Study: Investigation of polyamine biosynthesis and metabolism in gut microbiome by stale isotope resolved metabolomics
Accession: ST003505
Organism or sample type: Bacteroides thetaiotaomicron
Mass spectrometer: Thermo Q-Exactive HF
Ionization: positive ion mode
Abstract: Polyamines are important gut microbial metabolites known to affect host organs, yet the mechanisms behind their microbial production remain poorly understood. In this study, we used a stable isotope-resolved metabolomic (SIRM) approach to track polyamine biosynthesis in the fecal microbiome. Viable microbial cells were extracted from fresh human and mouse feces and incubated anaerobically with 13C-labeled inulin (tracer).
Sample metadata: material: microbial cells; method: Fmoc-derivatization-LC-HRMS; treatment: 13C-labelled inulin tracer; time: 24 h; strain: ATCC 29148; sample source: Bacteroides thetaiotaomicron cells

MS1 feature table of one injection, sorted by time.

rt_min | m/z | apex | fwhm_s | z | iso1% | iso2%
1.17 | 304.0615 | 7.7e5 | 8 | - | - | -
1.17 | 618.0996 | 7.6e5 | 7 | - | - | -
1.17 | 101.0602 | 7.4e5 | 18 | - | - | -
1.17 | 84.0450 | 7.4e5 | 14 | - | - | -
1.17 | 459.1092 | 7.2e5 | 9 | - | - | -
1.17 | 302.1501 | 1.3e6 | 12 | - | - | -
1.17 | 545.0113 | 1.1e6 | 19 | - | - | -
1.17 | 114.0917 | 1.0e6 | 15 | - | - | -
1.17 | 442.0803 | 7.3e5 | 11 | - | - | -
1.18 | 98.0605 | 7.6e5 | 16 | - | - | -
1.19 | 113.0349 | 5.5e6 | 18 | - | - | -
1.19 | 321.1311 | 2.2e6 | 10 | 1 | 20 | -
1.19 | 245.0918 | 1.1e6 | 17 | - | - | -
1.20 | 130.0500 | 3.6e6 | 19 | - | - | -
1.20 | 327.2013 | 2.1e6 | 16 | - | - | -
1.20 | 229.1184 | 2.0e6 | 18 | - | - | -
1.20 | 228.1344 | 1.9e6 | 18 | - | - | -
1.20 | 181.0974 | 1.8e6 | 16 | - | - | -
1.20 | 167.0815 | 1.5e6 | 14 | - | - | -
1.20 | 243.1340 | 1.4e6 | 15 | - | - | -
1.20 | 130.0653 | 1.3e6 | 17 | - | - | -
1.20 | 226.1051 | 9.8e5 | 12 | - | - | -
1.20 | 263.1025 | 7.6e5 | 16 | - | - | -
1.21 | 227.1391 | 5.9e6 | 18 | 1 | 16 | -
1.21 | 201.1235 | 3.8e6 | 19 | - | - | -
1.21 | 229.1008 | 2.7e6 | 15 | - | - | -
1.21 | 219.1129 | 2.6e6 | 17 | - | - | -
1.21 | 195.0765 | 1.1e6 | 18 | - | - | -
1.21 | 102.0918 | 1.0e6 | 18 | - | - | -
1.21 | 277.1184 | 9.5e5 | 13 | - | - | -
1.21 | 258.1239 | 8.2e5 | 15 | - | - | -
1.21 | 214.1187 | 7.2e5 | 15 | - | - | -
1.22 | 245.1286 | 3.0e6 | 15 | - | - | -
1.22 | 227.1027 | 1.2e6 | 17 | - | - | -
1.22 | 209.0923 | 9.4e5 | 13 | - | - | -
1.22 | 276.0660 | 8.8e5 | 20 | - | - | -
1.25 | 296.0459 | 6.6e6 | 16 | 1 | 11 | -
1.25 | 235.1079 | 1.4e6 | 18 | - | - | -
1.25 | 252.0066 | 1.2e6 | 19 | - | - | -
1.25 | 127.0392 | 1.1e6 | 27 | - | - | -
1.25 | 409.0934 | 1.0e6 | 11 | - | - | -
1.25 | 212.1475 | 9.7e5 | 19 | - | - | -
1.26 | 345.0874 | 2.3e6 | 17 | 1 | 16 | -
1.26 | 230.0605 | 1.8e6 | 21 | - | - | -
1.26 | 171.9920 | 9.9e5 | 29 | - | - | -
1.26 | 244.0494 | 9.3e5 | 18 | - | - | -
1.26 | 220.0568 | 8.0e5 | 19 | - | - | -
1.26 | 111.0395 | 7.4e5 | 8 | - | - | -
1.27 | 102.0134 | 2.7e6 | 7 | - | - | -
1.27 | 384.0619 | 1.0e6 | 14 | - | - | -
1.27 | 186.1319 | 7.4e5 | 15 | - | - | -
1.28 | 236.0341 | 1.2e6 | 18 | - | - | -
1.29 | 220.9713 | 7.7e5 | 19 | - | - | -
1.31 | 195.0079 | 1.8e6 | 19 | - | - | -
1.31 | 213.0184 | 1.6e6 | 21 | - | - | -
1.32 | 116.0345 | 7.1e6 | 19 | - | - | -
1.32 | 218.9744 | 1.3e6 | 23 | - | - | -
1.36 | 197.0409 | 8.4e5 | 24 | - | - | -
1.37 | 228.0277 | 8.8e5 | 23 | 1 | 17 | -
1.38 | 185.9980 | 7.1e5 | 19 | - | - | -
1.42 | 116.0346 | 6.1e6 | 6 | - | - | -
1.44 | 130.0081 | 6.9e6 | 8 | - | - | -
1.45 | 161.0390 | 1.0e6 | 32 | - | - | -
1.45 | 88.0237 | 7.0e5 | 18 | - | - | -
1.46 | 204.0085 | 4.2e6 | 25 | 1 | 6 | -
1.46 | 175.0279 | 9.0e5 | 30 | - | - | -
1.47 | 102.0135 | 5.4e6 | 11 | - | - | -
1.47 | 179.0496 | 8.0e5 | 28 | - | - | -
1.48 | 207.0445 | 1.5e6 | 26 | - | - | -
1.49 | 116.0345 | 6.4e6 | 5 | - | - | -
1.51 | 140.0682 | 8.8e5 | 27 | - | - | -
1.57 | 102.0135 | 6.2e6 | 6 | - | - | -
1.58 | 97.0081 | 1.8e6 | 13 | - | - | -
1.59 | 181.0649 | 4.3e6 | 153 | - | - | -
1.61 | 86.0606 | 1.1e6 | 22 | - | - | -
1.63 | 84.9603 | 1.9e6 | 15 | - | - | -
1.63 | 106.9923 | 8.9e5 | 15 | - | - | -
1.64 | 97.0081 | 1.8e6 | 4 | - | - | -
1.69 | 88.0237 | 7.8e5 | 5 | - | - | -
1.71 | 177.0339 | 7.1e5 | 19 | - | - | -
1.72 | 102.0135 | 7.0e6 | 7 | - | - | -
1.72 | 97.0081 | 1.9e6 | 3 | - | - | -
1.75 | 205.0289 | 1.5e6 | 19 | - | - | -
1.75 | 82.5377 | 1.5e6 | 24 | - | - | -
1.76 | 97.0081 | 2.1e6 | 3 | - | - | -
1.79 | 148.0186 | 3.8e6 | 25 | - | - | -
1.79 | 84.9603 | 2.1e6 | 11 | - | - | -
1.80 | 88.0237 | 7.5e5 | 6 | - | - | -
1.84 | 106.9923 | 1.1e6 | 13 | - | - | -
1.87 | 88.0237 | 7.4e5 | 6 | - | - | -
1.88 | 102.0134 | 7.1e6 | 4 | - | - | -
1.88 | 113.9640 | 1.3e6 | 43 | - | - | -
1.90 | 113.0349 | 1.4e6 | 15 | - | - | -
1.92 | 84.9603 | 2.1e6 | 6 | - | - | -
1.93 | 97.0081 | 2.2e6 | 9 | 1 | 3 | -
1.96 | 84.9603 | 2.2e6 | 11 | - | - | -
1.98 | 116.0345 | 3.1e6 | 10 | - | - | -
2.00 | 187.1442 | 9.6e5 | 15 | - | - | -
2.02 | 97.0081 | 2.2e6 | 5 | - | - | -
2.04 | 201.1235 | 2.0e6 | 19 | 1 | 10 | -
2.04 | 82.5377 | 1.8e6 | 6 | - | - | -
2.04 | 98.5125 | 1.4e6 | 49 | - | - | -
2.04 | 79.0185 | 1.2e6 | 48 | - | - | -
2.05 | 90.5264 | 5.5e6 | 39 | - | - | -
2.05 | 207.9854 | 9.8e5 | 116 | - | - | -
2.06 | 88.0237 | 9.1e5 | 10 | - | - | -
2.07 | 97.0081 | 2.2e6 | 4 | - | - | -
2.08 | 82.5377 | 1.6e6 | 4 | - | - | -
2.11 | 113.9640 | 1.4e6 | 18 | - | - | -
2.11 | 139.0867 | 7.7e5 | 20 | - | - | -
2.12 | 148.0186 | 4.3e6 | 25 | - | - | -
2.12 | 98.5125 | 1.4e6 | 5 | - | - | -
2.14 | 228.1344 | 7.2e5 | 24 | 1 | 14 | -
2.17 | 88.0237 | 9.1e5 | 5 | - | - | -
2.21 | 195.1129 | 1.5e6 | 18 | 1 | 12 | -
2.23 | 82.5377 | 1.7e6 | 11 | - | - | -
2.24 | 125.9865 | 3.6e6 | 110 | - | - | -
2.24 | 88.0237 | 1.1e6 | 16 | - | - | -
2.24 | 139.9822 | 9.3e5 | 63 | - | - | -
2.24 | 316.2119 | 9.0e5 | 12 | 1 | 18 | -
2.24 | 130.9666 | 7.7e5 | 175 | - | - | -
2.25 | 79.0185 | 1.3e6 | 30 | - | - | -
2.25 | 146.0601 | 9.1e5 | 17 | 1 | 12 | -
2.26 | 116.0345 | 2.4e6 | 30 | - | - | -
2.27 | 148.0185 | 3.9e6 | 2 | - | - | -
2.28 | 171.1129 | 4.3e6 | 26 | 1 | 9 | -
2.28 | 97.0081 | 2.3e6 | 15 | - | - | -
2.28 | 158.9614 | 1.5e6 | 160 | - | - | -
2.29 | 84.9603 | 2.4e6 | 8 | - | - | -
2.29 | 78.9977 | 1.9e6 | 160 | - | - | -
2.36 | 148.0186 | 4.5e6 | 9 | - | - | -
2.39 | 98.5125 | 1.5e6 | 28 | - | - | -
2.42 | 106.9923 | 1.3e6 | 37 | - | - | -
2.44 | 84.9603 | 2.3e6 | 12 | - | - | -
2.44 | 82.5377 | 1.9e6 | 9 | - | - | -
2.44 | 149.9529 | 1.5e6 | 257 | - | - | -
2.44 | 151.9498 | 8.3e5 | 220 | - | - | -
2.45 | 97.0081 | 2.2e6 | 11 | - | - | -
2.45 | 113.9640 | 1.3e6 | 22 | - | - | -
2.48 | 90.5264 | 4.9e6 | 21 | - | - | -
2.48 | 113.0349 | 9.1e5 | 52 | - | - | -
2.48 | 139.9822 | 9.0e5 | 25 | - | - | -
2.54 | 84.9603 | 2.3e6 | 10 | - | - | -
2.54 | 97.0081 | 2.2e6 | 5 | - | - | -
2.57 | 88.0237 | 1.0e6 | 21 | - | - | -
2.58 | 148.0185 | 4.0e6 | 11 | - | - | -
2.59 | 90.5264 | 4.8e6 | 39 | - | - | -
2.59 | 82.5377 | 1.8e6 | 20 | - | - | -
2.61 | 97.0081 | 2.1e6 | 6 | - | - | -
2.64 | 101.0800 | 1.2e6 | 5 | 1 | 6 | -
2.70 | 84.9603 | 2.0e6 | 5 | - | - | -
2.71 | 97.0081 | 2.1e6 | 18 | - | - | -
2.76 | 276.1344 | 8.2e5 | 19 | 1 | 16 | -
2.77 | 102.0135 | 6.9e6 | 5 | - | - | -
2.81 | 262.1188 | 1.5e6 | 21 | 1 | 14 | -
2.82 | 84.9603 | 2.1e6 | 3 | - | - | -
2.82 | 106.9923 | 1.2e6 | 27 | - | - | -
2.86 | 148.0186 | 3.7e6 | 11 | - | - | -
2.89 | 88.0237 | 1.1e6 | 7 | - | - | -
2.89 | 235.1078 | 7.9e5 | 21 | - | - | -
2.92 | 84.9603 | 2.1e6 | 4 | - | - | -
2.95 | 82.5377 | 1.8e6 | 25 | - | - | -
2.96 | 118.0865 | 1.5e6 | 38 | - | - | -
2.96 | 88.0237 | 1.0e6 | 14 | - | - | -
2.96 | 139.9822 | 8.0e5 | 76 | - | - | -
2.97 | 84.9603 | 2.2e6 | 9 | - | - | -
2.98 | 148.0185 | 3.9e6 | 15 | - | - | -
2.99 | 328.2330 | 1.1e6 | 14 | 1 | 18 | -
3.02 | 229.1184 | 2.3e6 | 19 | - | - | -
3.04 | 316.2119 | 9.4e5 | 14 | - | - | -
3.07 | 283.1752 | 1.1e6 | 14 | - | - | -
3.10 | 97.0081 | 2.0e6 | 9 | - | - | -
3.14 | 101.0795 | 1.5e6 | 24 | - | - | -
3.15 | 98.5125 | 1.5e6 | 30 | - | - | -
3.16 | 97.0081 | 1.9e6 | 28 | - | - | -
3.16 | 229.1548 | 7.7e5 | 16 | 1 | 15 | -
3.16 | 179.5574 | 7.2e5 | 13 | - | - | -
3.17 | 84.9603 | 2.1e6 | 7 | - | - | -
3.18 | 106.9923 | 1.2e6 | 47 | - | - | -
3.18 | 116.0345 | 1.2e6 | 17 | - | - | -
3.20 | 88.0237 | 9.7e5 | 5 | - | - | -
3.22 | 113.9640 | 1.4e6 | 96 | - | - | -
3.24 | 84.9603 | 2.0e6 | 11 | - | - | -
3.32 | 90.5264 | 6.2e6 | 18 | - | - | -
3.32 | 205.0973 | 3.0e6 | 15 | - | - | -
3.35 | 82.5377 | 1.9e6 | 11 | - | - | -
3.35 | 298.1342 | 7.6e5 | 22 | - | - | -
3.37 | 84.9603 | 1.9e6 | 15 | - | - | -
3.38 | 102.0134 | 7.1e6 | 7 | - | - | -
3.38 | 263.1391 | 2.0e6 | 39 | - | - | -
3.40 | 176.9894 | 7.6e5 | 39 | - | - | -
3.43 | 200.0053 | 9.6e5 | 32 | - | - | -
3.44 | 250.0325 | 6.6e6 | 34 | 1 | 9 | -
3.44 | 209.0060 | 4.8e6 | 65 | - | - | -
3.44 | 306.0409 | 2.4e6 | 13 | 1 | 12 | 9
3.44 | 324.0515 | 2.4e6 | 16 | - | - | -
3.44 | 301.0354 | 1.9e6 | 17 | 1 | 11 | -
3.44 | 227.0165 | 9.0e5 | 40 | - | - | -
3.45 | 88.0237 | 1.1e6 | 20 | - | - | -
3.46 | 218.0159 | 7.7e5 | 30 | - | - | -
3.47 | 181.0110 | 4.5e6 | 46 | 1 | 5 | 9
3.47 | 283.0249 | 2.0e6 | 17 | 1 | 9 | -
3.47 | 344.2075 | 9.4e5 | 12 | 1 | 20 | -
3.47 | 204.0271 | 7.4e5 | 29 | - | - | -
3.50 | 233.0255 | 8.0e5 | 32 | - | - | -
3.51 | 222.0377 | 1.3e6 | 33 | - | - | -
3.55 | 477.2708 | 1.2e6 | 10 | 1 | 31 | -
3.56 | 90.5264 | 6.3e6 | 3 | - | - | -
3.56 | 372.2593 | 3.0e6 | 10 | 1 | 19 | -
3.56 | 349.1833 | 1.3e6 | 10 | 1 | 16 | -
3.57 | 344.2279 | 4.3e6 | 9 | 1 | 15 | 3
3.57 | 327.2014 | 2.6e6 | 10 | 1 | 15 | -
3.57 | 82.5377 | 1.9e6 | 20 | - | - | -
3.57 | 243.1340 | 1.6e6 | 19 | - | - | -
3.58 | 263.1027 | 1.6e6 | 12 | - | - | -
3.58 | 183.0782 | 9.5e5 | 13 | - | - | -
3.60 | 98.5125 | 1.5e6 | 39 | - | - | -
3.61 | 88.0237 | 9.3e5 | 7 | - | - | -
3.62 | 84.9603 | 2.0e6 | 4 | - | - | -
3.62 | 97.0081 | 1.4e6 | 16 | - | - | -
3.63 | 294.8611 | 7.4e5 | 15 | 3 | 59 | -
3.65 | 292.1922 | 9.4e5 | 12 | - | - | -
3.65 | 231.1126 | 8.5e5 | 14 | - | - | -
3.66 | 244.1082 | 9.4e5 | 12 | 1 | 19 | -
3.68 | 172.0063 | 2.1e6 | 16 | 1 | 7 | -
3.68 | 84.9603 | 2.1e6 | 8 | - | - | -
3.68 | 292.4430 | 7.5e5 | 11 | - | - | -
3.68 | 328.1448 | 7.2e5 | 13 | 1 | 20 | -
3.69 | 90.5264 | 7.0e6 | 21 | - | - | -
3.69 | 148.0186 | 4.0e6 | 136 | - | - | -
3.69 | 277.1184 | 1.5e6 | 11 | 1 | 17 | -
3.71 | 88.0237 | 7.6e5 | 2 | - | - | -
3.73 | 229.0643 | 8.5e5 | 11 | - | - | -
3.74 | 88.0237 | 8.1e5 | 2 | - | - | -
3.75 | 290.5909 | 7.5e5 | 13 | - | - | -
3.77 | 82.5377 | 1.7e6 | 4 | - | - | -
3.78 | 290.7915 | 7.2e5 | 13 | - | - | -
3.80 | 229.1007 | 3.7e6 | 29 | 1 | 11 | -
3.82 | 181.0972 | 1.8e6 | 17 | 1 | 10 | -
3.86 | 286.1342 | 1.6e6 | 13 | 1 | 14 | -
3.87 | 416.2853 | 3.6e6 | 10 | 1 | 21 | -
3.87 | 393.2094 | 1.7e6 | 10 | 1 | 17 | -
3.87 | 118.0865 | 1.5e6 | 33 | - | - | -
3.87 | 88.0237 | 8.4e5 | 7 | - | - | -
3.88 | 371.2276 | 3.0e6 | 10 | 1 | 19 | -
3.88 | 132.1020 | 7.2e5 | 18 | - | - | -
3.89 | 205.0910 | 9.3e5 | 9 | 2 | 15 | -
3.95 | 262.0976 | 7.8e5 | 9 | - | - | -
3.97 | 97.0081 | 1.4e6 | 18 | - | - | -
3.97 | 88.0237 | 8.1e5 | 6 | - | - | -
3.98 | 84.9603 | 2.0e6 | 6 | - | - | -
4.00 | 143.9969 | 1.4e6 | 178 | - | - | -
4.00 | 99.5316 | 7.1e6 | 60 | - | - | -
4.00 | 198.0010 | 1.7e6 | 223 | - | - | -
4.06 | 258.1239 | 2.6e6 | 11 | 1 | 16 | -
4.06 | 391.7455 | 1.1e6 | 12 | - | - | -
4.07 | 313.5979 | 2.0e6 | 8 | - | - | -
4.07 | 98.5125 | 1.5e6 | 18 | - | - | -
4.07 | 277.1548 | 1.4e6 | 13 | 1 | 18 | -
4.07 | 320.1186 | 8.3e5 | 11 | 1 | 12 | -
4.08 | 320.9510 | 2.0e6 | 11 | - | - | -
4.08 | 321.2018 | 1.1e6 | 7 | - | - | -
4.09 | 391.4948 | 1.1e6 | 13 | 2 | 54 | -
4.09 | 88.0237 | 8.4e5 | 4 | - | - | -
4.13 | 320.7002 | 2.6e6 | 11 | - | - | -
4.13 | 313.3972 | 2.0e6 | 13 | - | - | -
4.13 | 313.7985 | 9.2e5 | 13 | - | - | -
4.14 | 261.1235 | 4.7e6 | 25 | 1 | 15 | -
4.14 | 460.3116 | 4.0e6 | 9 | 1 | 23 | 4
4.14 | 415.2538 | 3.3e6 | 10 | 1 | 23 | -
4.14 | 332.8716 | 2.3e6 | 10 | 3 | 65 | -
4.14 | 437.2359 | 1.7e6 | 9 | - | - | -
4.14 | 227.1040 | 8.8e5 | 10 | 2 | 24 | -
4.14 | 276.0755 | 8.2e5 | 10 | 2 | 25 | -
4.15 | 376.2232 | 8.5e5 | 13 | - | - | -
4.18 | 97.0081 | 1.1e6 | 49 | - | - | -
4.19 | 88.0237 | 9.4e5 | 5 | - | - | -
4.24 | 118.0865 | 1.4e6 | 29 | - | - | -
4.24 | 336.1748 | 1.4e6 | 19 | 1 | 26 | -
4.26 | 335.1815 | 7.3e5 | 18 | - | - | -
4.27 | 88.0237 | 8.6e5 | 5 | - | - | -
4.28 | 89.0603 | 8.7e5 | 23 | - | - | -
4.30 | 334.1779 | 4.3e6 | 20 | - | - | -
4.30 | 357.2145 | 3.4e6 | 9 | 2 | 49 | -
4.30 | 504.3379 | 3.3e6 | 9 | 1 | 25 | -
4.30 | 82.5377 | 2.1e6 | 32 | - | - | -
4.30 | 481.2615 | 2.0e6 | 12 | - | - | -
4.30 | 101.0795 | 1.7e6 | 122 | - | - | -
4.30 | 713.4215 | 8.8e5 | 8 | 1 | 38 | -
4.31 | 459.2800 | 3.1e6 | 9 | 1 | 25 | -
4.31 | 249.1171 | 1.0e6 | 7 | 2 | 23 | -
4.31 | 300.8497 | 8.2e5 | 8 | 3 | 41 | -
4.34 | 313.1534 | 1.1e6 | 32 | - | - | -
4.35 | 166.0864 | 1.7e6 | 13 | - | - | -
4.35 | 199.1442 | 9.8e5 | 12 | - | - | -
4.35 | 88.0237 | 9.0e5 | 4 | - | - | -
4.36 | 98.5125 | 1.3e6 | 11 | - | - | -
4.37 | 356.7107 | 9.3e5 | 11 | - | - | -
4.37 | 209.0923 | 8.1e5 | 11 | - | - | -
4.40 | 175.0811 | 2.8e6 | 35 | - | - | -
4.40 | 186.5890 | 2.3e6 | 28 | 2 | 21 | -
4.40 | 336.1231 | 1.2e6 | 32 | - | - | -
4.40 | 231.1168 | 8.2e5 | 8 | 1 | 19 | -
4.41 | 312.1499 | 6.1e6 | 35 | - | - | -
4.41 | 465.2136 | 8.0e5 | 10 | 1 | 36 | -
4.43 | 317.1289 | 1.3e6 | 39 | 1 | 16 | -
4.43 | 174.1126 | 7.1e5 | 21 | - | - | -
4.44 | 548.3641 | 2.1e6 | 10 | 1 | 26 | -
4.44 | 84.9603 | 1.9e6 | 13 | - | - | -
4.44 | 309.1818 | 1.2e6 | 8 | 2 | 38 | -
4.45 | 184.0864 | 2.2e6 | 32 | 2 | 16 | -
4.47 | 525.2883 | 9.7e5 | 10 | - | - | -
4.48 | 520.3330 | 5.8e6 | 10 | 1 | 24 | -
4.48 | 503.3063 | 2.2e6 | 10 | 1 | 24 | 9
4.48 | 380.8857 | 8.3e5 | 10 | 3 | 54 | -
4.49 | 99.5316 | 6.9e6 | 6 | - | - | -
4.49 | 376.2232 | 2.7e6 | 13 | 1 | 22 | -
4.53 | 176.0135 | 3.4e6 | 253 | - | - | -
4.58 | 564.3590 | 3.4e6 | 10 | 1 | 28 | 6
4.58 | 547.3325 | 1.4e6 | 10 | - | - | -
4.58 | 88.0237 | 1.1e6 | 14 | - | - | -
4.58 | 261.1492 | 8.9e5 | 10 | 2 | 34 | -
4.60 | 265.0972 | 2.1e6 | 10 | 1 | 19 | -
4.60 | 592.3902 | 1.3e6 | 10 | 1 | 24 | -
4.60 | 569.3144 | 9.0e5 | 8 | 1 | 20 | -
4.62 | 82.5377 | 2.2e6 | 30 | - | - | -
4.62 | 111.0395 | 1.8e6 | 8 | - | - | -
4.64 | 204.1231 | 2.7e6 | 14 | 1 | 11 | -
4.64 | 368.2334 | 2.2e6 | 9 | - | - | -
4.64 | 515.2447 | 9.2e5 | 13 | 1 | 29 | -
4.65 | 287.1183 | 7.2e5 | 13 | - | - | -
4.66 | 496.2766 | 9.8e5 | 10 | 1 | 26 | -
4.67 | 312.1650 | 8.7e5 | 12 | - | - | -
4.69 | 88.0237 | 8.8e5 | 4 | - | - | -
4.71 | 190.0863 | 1.9e6 | 13 | 1 | 14 | -
4.72 | 608.3852 | 1.9e6 | 11 | 1 | 32 | 9
4.74 | 118.0865 | 1.3e6 | 21 | - | - | -
4.75 | 278.0605 | 1.1e6 | 17 | 1 | 15 | -
4.80 | 530.2974 | 2.9e6 | 9 | 1 | 28 | -
4.81 | 250.0654 | 9.3e5 | 18 | - | - | -
4.82 | 88.0237 | 8.9e5 | 4 | - | - | -
4.82 | 208.0969 | 8.5e5 | 13 | - | - | -
4.82 | 132.5309 | 8.1e5 | 9 | - | - | -
4.82 | 227.0494 | 7.3e5 | 17 | - | - | -
4.85 | 118.0865 | 1.3e6 | 2 | - | - | -
4.91 | 311.1391 | 1.7e6 | 11 | - | - | -
4.92 | 120.0810 | 2.0e6 | 56 | 1 | 11 | -
4.92 | 329.0809 | 1.9e6 | 28 | 1 | 18 | -
4.92 | 218.2116 | 1.7e6 | 9 | 1 | 14 | -
4.92 | 228.2323 | 1.5e6 | 9 | 1 | 15 | -
4.92 | 145.0319 | 9.1e5 | 17 | - | - | -
4.92 | 549.2291 | 8.8e5 | 8 | 1 | 39 | -
4.93 | 264.1020 | 1.9e6 | 9 | 2 | 32 | -
4.93 | 246.1260 | 8.0e5 | 10 | - | - | -
4.94 | 160.0519 | 9.5e5 | 20 | - | - | -
4.94 | 323.1182 | 9.1e5 | 27 | 1 | 22 | -
4.95 | 183.0680 | 5.3e6 | 13 | 2 | 22 | -
4.95 | 356.1914 | 2.3e6 | 14 | - | - | -
4.95 | 351.1132 | 1.6e6 | 29 | - | - | -
4.95 | 300.2779 | 1.4e6 | 11 | 1 | 12 | -
4.95 | 200.5211 | 8.4e5 | 8 | 3 | 33 | -
4.95 | 245.1138 | 7.9e5 | 10 | - | - | -
4.95 | 245.1167 | 7.7e5 | 4 | - | - | -
4.95 | 364.1447 | 7.2e5 | 13 | 1 | 18 | -
4.96 | 180.5652 | 1.2e6 | 29 | - | - | -
4.97 | 88.0237 | 8.7e5 | 8 | - | - | -
4.97 | 162.5547 | 7.2e5 | 13 | - | - | -
4.98 | 238.1075 | 4.2e6 | 13 | 1 | 15 | -
4.98 | 192.1020 | 9.3e5 | 11 | - | - | -
4.99 | 384.2229 | 1.4e6 | 12 | - | - | -
4.99 | 156.0478 | 9.2e5 | 14 | - | - | -
5.00 | 118.0865 | 1.4e6 | 21 | - | - | -
5.01 | 206.0814 | 1.9e6 | 12 | 1 | 13 | -
5.02 | 111.0395 | 2.4e6 | 20 | - | - | -
5.05 | 98.5125 | 1.5e6 | 13 | - | - | -
5.05 | 118.9842 | 9.5e5 | 146 | - | - | -
5.07 | 88.0237 | 8.1e5 | 8 | - | - | -
5.08 | 284.1394 | 4.6e6 | 29 | 1 | 21 | -
5.08 | 161.0502 | 1.9e6 | 77 | - | - | -
5.08 | 144.0430 | 1.4e6 | 101 | 1 | 16 | -
5.08 | 187.5969 | 8.2e5 | 14 | 2 | 22 | -
5.08 | 306.6206 | 8.1e5 | 10 | - | - | -
5.08 | 262.2377 | 7.4e5 | 10 | 1 | 17 | -
5.09 | 314.1655 | 2.0e6 | 14 | - | - | -
5.09 | 171.0346 | 1.5e6 | 90 | - | - | -
5.11 | 277.1184 | 8.0e5 | 13 | - | - | -
5.13 | 176.0889 | 1.0e6 | 10 | 2 | 23 | -
5.14 | 214.1631 | 2.8e6 | 16 | - | - | -
5.14 | 178.0569 | 1.1e6 | 14 | - | - | -
5.15 | 344.2068 | 8.7e5 | 11 | 1 | 19 | -
5.17 | 208.1333 | 7.7e5 | 13 | 1 | 15 | 20
5.18 | 400.2177 | 5.1e6 | 14 | 1 | 18 | -
5.18 | 299.1490 | 1.8e6 | 12 | - | - | -
5.18 | 135.0805 | 1.8e6 | 14 | 1 | 11 | -
5.18 | 428.2491 | 1.7e6 | 14 | 1 | 26 | -
5.18 | 165.0759 | 1.4e6 | 13 | - | - | -
5.18 | 355.1963 | 8.9e5 | 14 | - | - | -
5.18 | 405.1732 | 7.1e5 | 13 | - | - | -
5.19 | 369.1126 | 7.6e5 | 14 | - | - | -
5.21 | 186.0707 | 2.1e6 | 22 | - | - | -
